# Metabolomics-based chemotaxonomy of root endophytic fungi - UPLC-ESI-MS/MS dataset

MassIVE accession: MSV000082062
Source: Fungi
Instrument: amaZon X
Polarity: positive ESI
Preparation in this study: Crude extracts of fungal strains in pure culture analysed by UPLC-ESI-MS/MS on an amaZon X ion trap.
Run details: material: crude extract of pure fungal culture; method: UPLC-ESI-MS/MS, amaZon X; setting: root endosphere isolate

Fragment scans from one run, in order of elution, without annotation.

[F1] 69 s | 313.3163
over 50%	109.137 123.132 237.155 257.238 277.119 293.229 295.160 296.313
20 to 50%	111.052 121.109 125.067 145.127 149.189 165.087 219.178 229.023 236.936 239.007 253.002 265.116 266.902 267.912 271.209 276.101 279.114 283.743 288.772 293.910 294.133 297.256 298.022 298.712 311.243
5 to 20%	137.132 238.147 268.847

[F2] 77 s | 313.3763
over 50%	137.061 187.115 195.109 237.166 253.035 257.216 295.242 311.196
20 to 50%	103.084 109.012 111.125 123.098 160.969 163.178 199.084 207.115 215.085 239.029 240.022 251.900 254.042 256.108 258.128 263.991 266.002 267.866 273.889 276.251 294.057 294.935 296.257 297.994 300.991 306.148
5 to 20%	177.051 237.866

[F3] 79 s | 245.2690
over 50%	120.060 163.123 217.038 227.108
20 to 50%	147.077 187.063 215.166
5 to 20%	119.061 121.014 122.084 131.022 134.907 143.144 151.096 162.022 172.962 183.039 197.065 197.775 199.972 201.001 202.995 208.929 222.088 223.896 226.027 227.962 233.772 242.865

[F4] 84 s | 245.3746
over 50%	120.031 163.049 217.112
20 to 50%	209.029 215.079 227.035
5 to 20%	107.067 108.959 119.080 161.096 166.053 171.022 171.213 175.117 182.834 187.068 189.093 197.016 199.145 199.971 201.022 202.898 207.209 213.898 216.021 217.834 225.115 227.897 228.990 235.116

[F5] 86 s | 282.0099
over 50%	180.001 205.044 247.234 263.174 265.208
20 to 50%	149.108 248.980
5 to 20%	109.139 119.979 125.094 135.113 152.831 153.171 163.119 170.092 177.055 179.159 181.131 181.988 187.972 191.052 206.245 211.102 220.062 221.047 221.982 226.063 231.022 235.056 237.949 238.151 245.188 248.261 249.110 262.026 266.177

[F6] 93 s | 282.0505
over 50%	180.067 205.077 247.251 263.193 265.217
20 to 50%	149.150 220.038 245.129
5 to 20%	107.137 108.965 121.112 123.050 135.099 153.100 163.037 167.086 170.082 178.050 181.054 182.025 183.162 185.137 187.007 189.121 206.039 207.098 212.037 221.012 230.148 231.059 234.985 248.072 248.265 249.058 262.092 264.232

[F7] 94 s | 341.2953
over 50%	281.152 312.186
20 to 50%	123.021 208.116 249.144 265.071 282.001 285.272 321.922 322.149 323.906
5 to 20%	110.110 110.970 131.084 163.068 183.053 197.117 217.053 240.022 267.070 277.804 281.777 282.217 294.272 294.862 300.022 313.023 320.014 323.366 325.115

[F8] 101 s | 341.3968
over 50%	280.999 282.215
20 to 50%	109.147 307.103 312.206 314.803 322.131 338.366
5 to 20%	110.971 137.080 151.055 165.112 187.178 202.178 207.209 215.209 221.840 232.058 267.181 267.772 269.803 284.018 285.238 292.991 296.709 304.113 304.897 305.961 314.020 322.808 323.203 324.135 325.060 329.178 333.803 339.772

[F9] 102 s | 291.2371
over 50%	273.047
20 to 50%	123.052 192.934 194.961 226.057 274.110
5 to 20%	169.077 187.147 212.940 227.039 231.037 240.122 245.058 247.099 255.044 258.071 271.121 272.178
up to 5%	124.044 150.945 162.991 166.927 171.897 185.179 191.147 198.209 203.157 208.146 214.981 220.989 229.077 235.024 243.070 248.996 261.118 288.897

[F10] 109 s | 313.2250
over 50%	109.093 296.159
20 to 50%	108.115 123.063 136.866 149.083 173.099 232.147 248.928 251.107 257.067 257.301 269.971 274.053 288.798 291.084 293.084 293.986 295.192
5 to 20%	113.087 114.994 137.117 152.991 163.055 172.075 175.022 183.928 201.244 206.991 214.959 218.936 237.236 238.212 272.772 296.681

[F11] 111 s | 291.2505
over 50%	273.045
20 to 50%	123.086 193.067 194.981
5 to 20%	150.948 169.023 190.949 205.019 221.031 227.081 231.053 240.177 245.026 249.072 255.012 261.233 264.142 271.064 272.218 274.032
up to 5%	159.053 163.089 166.989 177.046 207.993 213.093 225.995 226.181 230.849 242.022 247.137 257.928 258.158 266.963 271.305 271.743

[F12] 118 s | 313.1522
over 50%	103.016 109.130 123.144 172.180 177.084 218.960 237.229 251.178 257.206 294.085 295.091 296.318
20 to 50%	117.108 135.116 151.058 155.022 163.211 187.203 191.178 209.179 216.991 221.177 228.272 234.960 239.165 242.303 247.053 249.015 252.987 266.018 269.883 277.124 281.993 283.943 296.709
